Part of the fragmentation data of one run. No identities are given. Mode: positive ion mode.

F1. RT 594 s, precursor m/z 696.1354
117.092, 20% | 227.811, 13% | 292.730, 13% | 299.205, 14% | 525.844, 13% | 692.724, 15% | 692.995, 14% | 693.473, 18% | 694.474, 17% | 696.136, 100%

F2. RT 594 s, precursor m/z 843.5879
117.093, 17% | 283.269, 15% | 357.161, 16% | 839.559, 17% | 840.055, 30% | 840.567, 23% | 841.062, 20% | 841.247, 16% | 841.572, 18% | 843.586, 100%

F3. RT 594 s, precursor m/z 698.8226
208.926, 9% | 554.375, 11% | 695.480, 20% | 696.132, 100% | 696.221, 9% | 696.340, 9% | 696.468, 54% | 696.809, 47% | 697.025, 9% | 697.141, 37%

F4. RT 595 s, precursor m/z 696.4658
81.033, 13% | 117.090, 31% | 175.145, 9% | 267.180, 23% | 285.852, 15% | 351.721, 12% | 383.263, 14% | 693.435, 9% | 694.498, 15% | 696.471, 100%

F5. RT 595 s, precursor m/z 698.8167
115.075, 14% | 190.904, 27% | 247.833, 13% | 437.286, 15% | 583.928, 14% | 695.001, 17% | 696.132, 74% | 696.466, 100% | 696.806, 71% | 697.120, 16%

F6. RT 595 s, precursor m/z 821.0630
117.090, 14% | 309.289, 14% | 529.356, 13% | 744.200, 13% | 817.544, 100% | 818.059, 46% | 818.544, 52% | 818.900, 18% | 819.057, 17% | 819.272, 13%

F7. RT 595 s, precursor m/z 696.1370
81.033, 21% | 137.112, 15% | 157.120, 16% | 190.903, 18% | 214.134, 15% | 325.212, 19% | 692.967, 17% | 693.478, 24% | 694.476, 24% | 696.140, 100%

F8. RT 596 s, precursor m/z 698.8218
117.091, 17% | 244.166, 17% | 380.243, 15% | 646.509, 16% | 695.477, 27% | 695.978, 34% | 696.135, 100% | 696.466, 96% | 696.799, 73% | 697.133, 17%

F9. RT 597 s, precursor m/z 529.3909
190.905, 20% | 192.064, 10% | 215.044, 6% | 235.168, 6% | 245.113, 7% | 526.297, 7% | 526.346, 12% | 526.396, 7% | 527.390, 20% | 529.390, 100%

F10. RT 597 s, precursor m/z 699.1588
233.170, 17% | 325.223, 23% | 379.241, 21% | 641.431, 19% | 695.965, 18% | 696.137, 59% | 696.470, 100% | 696.799, 61% | 697.152, 23% | 697.517, 26%

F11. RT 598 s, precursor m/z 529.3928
99.119, 7% | 166.109, 7% | 190.897, 7% | 200.005, 6% | 208.913, 9% | 358.196, 7% | 365.192, 7% | 392.967, 7% | 527.397, 15% | 529.388, 100%

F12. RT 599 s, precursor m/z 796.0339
185.119, 16% | 539.377, 14% | 632.909, 15% | 712.505, 22% | 713.459, 14% | 720.137, 14% | 754.004, 18% | 792.890, 16% | 793.067, 15% | 796.033, 100%

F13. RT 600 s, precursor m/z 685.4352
117.089, 2% | 393.237, 2% | 409.249, 2% | 619.036, 2% | 670.461, 2% | 681.985, 3% | 682.434, 2% | 683.409, 2% | 683.644, 2% | 685.440, 100%

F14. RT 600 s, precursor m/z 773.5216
281.138, 10% | 455.305, 13% | 603.052, 10% | 691.454, 13% | 769.501, 11% | 770.196, 11% | 770.520, 23% | 771.520, 14% | 771.928, 13% | 773.522, 100%

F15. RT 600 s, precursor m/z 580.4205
81.028, 8% | 173.130, 10% | 190.909, 10% | 250.109, 8% | 267.186, 9% | 306.316, 7% | 311.217, 9% | 326.264, 8% | 578.400, 10% | 580.428, 100%

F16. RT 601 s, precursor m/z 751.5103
87.053, 17% | 283.263, 22% | 293.207, 17% | 389.248, 20% | 685.452, 19% | 747.977, 17% | 748.523, 27% | 749.510, 35% | 749.841, 40% | 751.513, 100%

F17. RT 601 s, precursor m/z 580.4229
80.947, 5% | 113.135, 6% | 209.083, 8% | 226.987, 7% | 289.822, 5% | 330.981, 5% | 449.274, 6% | 577.412, 9% | 578.416, 6% | 580.427, 100%

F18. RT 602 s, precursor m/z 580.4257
217.104, 5% | 248.867, 5% | 267.105, 5% | 283.062, 5% | 385.220, 5% | 513.076, 5% | 521.260, 6% | 577.868, 6% | 578.272, 5% | 580.423, 100%

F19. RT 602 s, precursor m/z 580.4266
190.906, 4% | 223.125, 3% | 244.941, 3% | 257.077, 3% | 289.213, 4% | 341.211, 3% | 373.225, 4% | 395.370, 3% | 578.385, 4% | 580.421, 100%

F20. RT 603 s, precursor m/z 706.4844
99.078, 4% | 439.200, 5% | 495.272, 6% | 551.328, 4% | 608.398, 5% | 663.452, 7% | 703.463, 5% | 703.988, 7% | 704.481, 5% | 706.482, 100%

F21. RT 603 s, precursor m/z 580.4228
99.091, 3% | 152.042, 3% | 238.111, 3% | 270.206, 3% | 289.007, 3% | 299.235, 6% | 323.148, 3% | 577.331, 3% | 577.378, 4% | 580.423, 100%

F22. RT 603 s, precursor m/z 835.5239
168.093, 5% | 173.078, 100% | 174.086, 6% | 371.244, 5% | 502.955, 4% | 751.505, 17% | 752.012, 5% | 832.093, 6% | 833.079, 6% | 833.587, 7%

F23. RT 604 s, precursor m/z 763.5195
101.070, 100% | 283.257, 8% | 706.158, 33% | 706.483, 20% | 706.817, 16% | 759.499, 16% | 760.527, 26% | 760.999, 16% | 761.051, 14% | 761.530, 15%

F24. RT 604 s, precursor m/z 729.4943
685.435, 100% | 686.351, 2% | 686.440, 59% | 686.515, 2% | 687.442, 18% | 725.830, 4% | 726.168, 4% | 727.461, 3% | 729.498, 8%

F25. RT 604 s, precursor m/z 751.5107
87.051, 13% | 117.091, 18% | 309.278, 13% | 532.024, 10% | 685.422, 16% | 748.013, 12% | 749.038, 12% | 749.518, 24% | 749.848, 20% | 751.506, 100%

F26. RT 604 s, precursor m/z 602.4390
80.953, 8% | 184.893, 13% | 237.095, 8% | 247.090, 10% | 277.225, 8% | 287.076, 10% | 450.817, 10% | 587.328, 10% | 600.475, 22% | 602.439, 100%

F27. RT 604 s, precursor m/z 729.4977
685.436, 100% | 686.442, 59% | 687.445, 14% | 706.147, 3% | 706.401, 2% | 706.487, 4% | 725.502, 4% | 726.181, 4% | 729.491, 10%

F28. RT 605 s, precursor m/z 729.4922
685.344, 2% | 685.436, 100% | 686.439, 54% | 687.443, 19% | 688.444, 3% | 725.498, 6% | 725.819, 9% | 726.165, 7% | 726.493, 4% | 729.494, 8%

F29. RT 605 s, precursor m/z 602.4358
101.070, 7% | 158.971, 6% | 193.116, 9% | 217.120, 8% | 283.267, 6% | 295.153, 6% | 303.879, 6% | 600.408, 6% | 600.725, 6% | 602.438, 100%

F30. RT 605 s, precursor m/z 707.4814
81.030, 29% | 186.128, 21% | 495.261, 24% | 496.276, 26% | 607.400, 57% | 608.406, 21% | 704.497, 50% | 705.478, 24% | 705.817, 23% | 707.479, 100%

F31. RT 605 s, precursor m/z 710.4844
551.334, 24% | 552.327, 16% | 607.381, 21% | 663.456, 28% | 706.488, 36% | 706.820, 100% | 707.152, 60% | 707.480, 67% | 707.982, 34% | 708.524, 26%

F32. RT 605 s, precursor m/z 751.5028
281.027, 8% | 309.278, 18% | 505.340, 12% | 685.426, 18% | 704.475, 9% | 732.007, 10% | 749.034, 11% | 749.508, 26% | 749.836, 20% | 751.507, 100%

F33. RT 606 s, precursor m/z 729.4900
685.437, 100% | 686.440, 51% | 687.450, 14% | 725.499, 5% | 725.828, 7% | 726.153, 5% | 726.502, 5% | 727.029, 2% | 727.501, 3% | 729.493, 13%

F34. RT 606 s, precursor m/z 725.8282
439.205, 6% | 495.269, 5% | 551.338, 4% | 552.326, 3% | 663.456, 8% | 685.434, 100% | 686.439, 45% | 687.443, 12% | 703.461, 3% | 725.832, 7%

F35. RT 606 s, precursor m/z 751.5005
281.147, 12% | 641.449, 14% | 685.434, 32% | 736.504, 13% | 747.987, 17% | 748.526, 27% | 748.568, 13% | 749.515, 17% | 749.842, 41% | 751.509, 100%

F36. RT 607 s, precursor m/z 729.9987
685.438, 100% | 686.435, 57% | 687.436, 26% | 688.433, 5% | 726.154, 18% | 726.200, 7% | 726.494, 10% | 726.831, 8% | 728.480, 5% | 729.997, 33%

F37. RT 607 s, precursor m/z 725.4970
309.263, 5% | 383.132, 5% | 439.202, 5% | 495.269, 8% | 684.484, 4% | 685.437, 100% | 686.439, 46% | 687.450, 11% | 706.466, 6% | 725.496, 29%

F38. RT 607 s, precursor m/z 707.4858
293.138, 11% | 369.922, 11% | 439.203, 11% | 666.683, 12% | 682.987, 11% | 704.499, 24% | 704.991, 13% | 705.815, 26% | 705.919, 12% | 707.482, 100%

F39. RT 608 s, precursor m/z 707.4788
115.073, 10% | 186.127, 12% | 233.802, 9% | 286.860, 10% | 305.875, 15% | 663.456, 11% | 704.017, 9% | 705.512, 21% | 705.827, 17% | 707.483, 100%

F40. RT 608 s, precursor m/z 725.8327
495.271, 4% | 551.334, 4% | 663.475, 8% | 685.435, 100% | 686.438, 52% | 687.451, 13% | 706.140, 5% | 722.459, 5% | 724.250, 6% | 725.836, 17%

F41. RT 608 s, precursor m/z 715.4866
229.154, 18% | 233.174, 19% | 351.055, 21% | 437.281, 18% | 681.928, 18% | 699.529, 19% | 712.017, 34% | 712.491, 49% | 713.508, 18% | 715.479, 100%

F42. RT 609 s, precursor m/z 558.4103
235.094, 5% | 246.977, 4% | 316.048, 4% | 360.996, 5% | 491.012, 4% | 555.362, 4% | 555.885, 7% | 556.094, 5% | 556.294, 4% | 558.410, 100%

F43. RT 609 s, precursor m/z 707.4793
283.255, 18% | 342.727, 12% | 686.789, 12% | 704.022, 15% | 704.162, 14% | 704.476, 14% | 704.940, 18% | 705.177, 12% | 705.485, 30% | 707.483, 100%

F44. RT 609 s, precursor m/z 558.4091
101.074, 7% | 144.986, 4% | 217.104, 4% | 227.050, 4% | 331.280, 4% | 381.063, 5% | 541.262, 4% | 555.441, 5% | 556.561, 4% | 558.409, 100%

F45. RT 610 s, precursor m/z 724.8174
243.168, 13% | 439.202, 15% | 641.032, 12% | 680.702, 12% | 685.437, 100% | 686.436, 27% | 706.485, 21% | 721.479, 17% | 722.509, 20% | 724.826, 76%

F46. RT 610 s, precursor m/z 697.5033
234.148, 12% | 466.291, 12% | 583.391, 17% | 694.480, 91% | 694.974, 46% | 695.067, 11% | 695.357, 12% | 695.473, 34% | 695.972, 21% | 697.497, 100%

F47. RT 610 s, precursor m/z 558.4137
125.016, 3% | 187.091, 3% | 190.913, 3% | 226.109, 3% | 335.214, 5% | 425.225, 3% | 439.346, 3% | 512.977, 7% | 515.022, 3% | 558.409, 100%

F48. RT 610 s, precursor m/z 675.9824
587.090, 12% | 632.303, 12% | 672.459, 21% | 672.963, 34% | 673.013, 15% | 673.124, 13% | 673.472, 21% | 673.511, 38% | 674.468, 18% | 675.985, 100%

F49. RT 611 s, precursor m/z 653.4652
97.025, 9% | 188.096, 12% | 204.985, 9% | 218.104, 8% | 383.218, 12% | 618.411, 9% | 650.321, 8% | 650.449, 17% | 650.951, 11% | 653.469, 100%

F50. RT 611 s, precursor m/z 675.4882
439.040, 15% | 487.256, 11% | 672.454, 53% | 672.800, 12% | 672.960, 21% | 673.012, 15% | 673.467, 32% | 673.512, 23% | 673.700, 21% | 675.485, 100%

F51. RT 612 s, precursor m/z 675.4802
311.284, 10% | 629.209, 9% | 668.723, 9% | 671.986, 9% | 672.129, 8% | 672.454, 51% | 673.461, 39% | 673.704, 29% | 673.960, 26% | 675.483, 100%

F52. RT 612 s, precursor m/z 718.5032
215.140, 17% | 217.101, 17% | 233.177, 20% | 267.186, 21% | 715.428, 17% | 715.479, 85% | 715.811, 100% | 716.148, 44% | 716.490, 47% | 716.996, 30%

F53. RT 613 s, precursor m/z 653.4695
148.937, 9% | 325.154, 8% | 328.906, 11% | 619.356, 8% | 650.457, 14% | 650.934, 10% | 651.402, 11% | 651.452, 16% | 651.796, 9% | 653.470, 100%

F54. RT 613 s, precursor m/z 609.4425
135.000, 22% | 173.153, 23% | 181.083, 17% | 203.039, 15% | 214.009, 13% | 221.127, 14% | 234.925, 14% | 241.048, 14% | 437.224, 17% | 609.440, 100%

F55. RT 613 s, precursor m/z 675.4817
157.121, 16% | 267.158, 14% | 672.450, 24% | 672.965, 27% | 673.115, 18% | 673.442, 25% | 673.504, 32% | 673.720, 34% | 673.961, 34% | 675.481, 100%

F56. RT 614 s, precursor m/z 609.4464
121.097, 4% | 278.894, 5% | 339.140, 5% | 445.046, 5% | 586.931, 5% | 605.395, 8% | 605.962, 6% | 607.166, 5% | 607.580, 6% | 609.445, 100%

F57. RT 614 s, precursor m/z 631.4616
173.082, 13% | 201.077, 8% | 294.165, 7% | 325.154, 10% | 371.827, 8% | 387.139, 8% | 471.278, 8% | 589.041, 7% | 628.429, 15% | 631.462, 100%

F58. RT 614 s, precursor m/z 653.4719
202.099, 7% | 218.911, 8% | 315.200, 11% | 318.990, 8% | 358.104, 9% | 639.433, 8% | 650.927, 8% | 651.488, 13% | 651.947, 9% | 653.471, 100%

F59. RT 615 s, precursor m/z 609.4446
135.008, 6% | 213.111, 7% | 239.091, 8% | 270.216, 4% | 272.979, 4% | 584.528, 4% | 606.399, 5% | 607.334, 4% | 607.464, 5% | 609.444, 100%

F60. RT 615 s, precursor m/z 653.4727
379.238, 14% | 437.926, 17% | 545.408, 14% | 650.445, 29% | 650.796, 18% | 650.990, 21% | 651.350, 15% | 651.491, 60% | 651.688, 14% | 653.472, 100%

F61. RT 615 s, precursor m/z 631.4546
129.984, 6% | 186.118, 6% | 261.185, 6% | 383.226, 6% | 507.015, 10% | 557.285, 7% | 587.569, 13% | 628.978, 7% | 629.099, 6% | 631.458, 100%

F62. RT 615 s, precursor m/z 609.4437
113.132, 3% | 203.049, 3% | 207.058, 3% | 220.104, 2% | 351.203, 2% | 539.254, 3% | 606.204, 3% | 606.409, 3% | 607.421, 4% | 609.445, 100%

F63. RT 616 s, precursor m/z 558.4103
221.940, 2% | 231.095, 2% | 241.245, 2% | 306.245, 4% | 312.926, 3% | 355.003, 2% | 357.152, 2% | 389.239, 3% | 556.521, 3% | 558.409, 100%

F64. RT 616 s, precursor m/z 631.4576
97.100, 5% | 158.964, 5% | 250.858, 5% | 312.989, 5% | 315.111, 5% | 417.044, 4% | 490.077, 6% | 525.334, 8% | 532.358, 6% | 631.456, 100%

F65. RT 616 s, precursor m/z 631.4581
294.938, 7% | 335.808, 6% | 341.070, 7% | 373.234, 10% | 396.030, 6% | 591.005, 7% | 597.359, 7% | 609.078, 8% | 628.913, 9% | 631.460, 100%

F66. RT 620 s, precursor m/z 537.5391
129.975, 4% | 177.091, 4% | 199.053, 5% | 263.230, 4% | 281.292, 22% | 282.280, 100% | 283.280, 18% | 299.309, 6% | 519.531, 4% | 537.538, 58%

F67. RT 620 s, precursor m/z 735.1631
81.034, 18% | 146.134, 19% | 233.007, 20% | 397.178, 20% | 429.287, 23% | 732.243, 28% | 732.495, 19% | 732.843, 25% | 733.530, 40% | 735.154, 100%

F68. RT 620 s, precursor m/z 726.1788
565.363, 40% | 685.440, 100% | 686.198, 45% | 686.438, 69% | 687.433, 51% | 722.498, 56% | 723.503, 58% | 724.016, 65% | 724.186, 47% | 724.496, 57%

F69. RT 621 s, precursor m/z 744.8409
117.091, 21% | 273.184, 21% | 335.040, 13% | 725.827, 22% | 741.533, 13% | 742.462, 22% | 743.010, 24% | 743.178, 13% | 743.285, 14% | 744.848, 100%

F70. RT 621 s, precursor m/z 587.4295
184.985, 9% | 236.996, 10% | 256.890, 11% | 279.167, 9% | 431.132, 14% | 457.154, 10% | 576.952, 18% | 579.998, 8% | 585.423, 12% | 587.432, 100%

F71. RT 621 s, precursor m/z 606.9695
113.132, 71% | 238.111, 76% | 252.970, 87% | 270.218, 71% | 285.278, 97% | 299.243, 87% | 351.186, 71% | 367.192, 100% | 470.151, 89% | 606.966, 95%

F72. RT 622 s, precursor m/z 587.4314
82.946, 7% | 233.172, 7% | 359.143, 7% | 451.033, 8% | 495.282, 6% | 527.374, 6% | 545.114, 7% | 585.068, 15% | 585.388, 8% | 587.428, 100%

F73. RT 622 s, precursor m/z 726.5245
676.950, 21% | 685.439, 100% | 686.430, 45% | 715.513, 24% | 723.846, 37% | 724.028, 34% | 724.110, 37% | 724.522, 42% | 724.756, 41% | 725.012, 51%

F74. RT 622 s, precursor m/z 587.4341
117.090, 4% | 219.006, 5% | 245.159, 7% | 265.032, 5% | 373.254, 5% | 518.401, 4% | 585.347, 5% | 585.384, 5% | 585.438, 7% | 587.429, 100%

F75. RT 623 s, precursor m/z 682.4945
83.086, 10% | 137.062, 11% | 197.078, 11% | 223.091, 10% | 341.207, 13% | 423.209, 12% | 636.562, 13% | 679.323, 11% | 680.707, 10% | 682.495, 100%

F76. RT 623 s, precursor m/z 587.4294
187.136, 3% | 248.856, 2% | 360.114, 2% | 373.174, 3% | 566.500, 2% | 584.395, 4% | 584.929, 4% | 585.399, 2% | 585.445, 7% | 587.430, 100%

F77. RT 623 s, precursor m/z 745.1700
108.082, 12% | 253.850, 12% | 277.161, 14% | 313.202, 13% | 427.253, 12% | 731.990, 14% | 742.754, 18% | 743.002, 18% | 743.506, 31% | 745.178, 100%

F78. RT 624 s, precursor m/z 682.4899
103.073, 11% | 123.044, 14% | 379.204, 13% | 512.843, 13% | 533.139, 11% | 559.517, 18% | 671.498, 13% | 674.204, 11% | 680.514, 19% | 682.495, 100%

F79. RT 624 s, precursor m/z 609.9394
121.062, 3% | 211.097, 3% | 250.867, 3% | 317.103, 3% | 326.873, 3% | 339.007, 4% | 387.225, 3% | 511.830, 3% | 608.411, 3% | 609.946, 100%

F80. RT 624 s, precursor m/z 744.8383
215.141, 13% | 234.987, 10% | 325.217, 10% | 363.912, 8% | 371.389, 9% | 621.404, 9% | 742.495, 9% | 743.019, 13% | 743.248, 12% | 744.844, 100%

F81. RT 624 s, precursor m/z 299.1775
106.964, 38% | 129.986, 100% | 133.087, 51% | 168.897, 32% | 217.886, 41% | 230.088, 47% | 231.097, 53% | 281.150, 49% | 282.277, 36% | 283.071, 30%

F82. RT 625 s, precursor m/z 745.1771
115.074, 9% | 325.224, 9% | 725.832, 9% | 741.508, 9% | 742.179, 11% | 742.997, 13% | 743.190, 9% | 743.245, 11% | 743.513, 15% | 745.177, 100%

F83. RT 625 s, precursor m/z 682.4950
245.061, 10% | 341.895, 14% | 517.388, 11% | 529.871, 12% | 637.974, 13% | 679.496, 11% | 680.466, 15% | 680.812, 35% | 680.957, 17% | 682.487, 100%

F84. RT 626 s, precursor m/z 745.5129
264.849, 14% | 307.024, 14% | 383.268, 13% | 447.300, 18% | 526.857, 13% | 640.659, 14% | 652.691, 16% | 743.252, 35% | 743.507, 35% | 745.516, 100%

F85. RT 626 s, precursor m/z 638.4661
80.949, 9% | 148.961, 9% | 175.029, 11% | 218.111, 18% | 609.449, 9% | 626.627, 13% | 635.298, 9% | 636.408, 10% | 636.931, 9% | 638.467, 100%

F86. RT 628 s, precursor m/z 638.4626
211.091, 5% | 251.089, 6% | 267.128, 5% | 288.854, 5% | 430.986, 5% | 632.784, 7% | 635.427, 6% | 635.979, 7% | 636.926, 9% | 638.465, 100%

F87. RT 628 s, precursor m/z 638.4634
202.987, 6% | 267.119, 8% | 331.176, 8% | 444.252, 6% | 601.977, 8% | 629.351, 8% | 635.426, 9% | 636.791, 10% | 636.918, 10% | 638.468, 100%

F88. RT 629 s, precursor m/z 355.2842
191.030, 5% | 193.087, 4% | 222.874, 3% | 263.159, 5% | 275.012, 4% | 353.164, 3% | 355.282, 100%

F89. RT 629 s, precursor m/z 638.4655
80.951, 6% | 99.118, 8% | 124.097, 6% | 189.162, 7% | 291.235, 6% | 447.763, 7% | 608.870, 6% | 613.300, 6% | 636.448, 6% | 638.464, 100%

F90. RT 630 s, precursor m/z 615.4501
159.984, 6% | 217.105, 9% | 236.938, 8% | 441.237, 9% | 527.681, 7% | 611.939, 7% | 613.098, 7% | 613.333, 7% | 613.410, 15% | 615.442, 100%

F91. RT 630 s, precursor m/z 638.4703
113.059, 3% | 333.180, 3% | 468.968, 4% | 499.213, 3% | 551.027, 3% | 614.087, 4% | 636.488, 3% | 636.940, 6% | 636.970, 6% | 638.463, 100%

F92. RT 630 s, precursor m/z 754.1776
87.045, 44% | 231.053, 37% | 350.733, 42% | 437.277, 40% | 749.346, 36% | 751.263, 44% | 751.488, 44% | 752.027, 50% | 752.534, 49% | 754.169, 100%
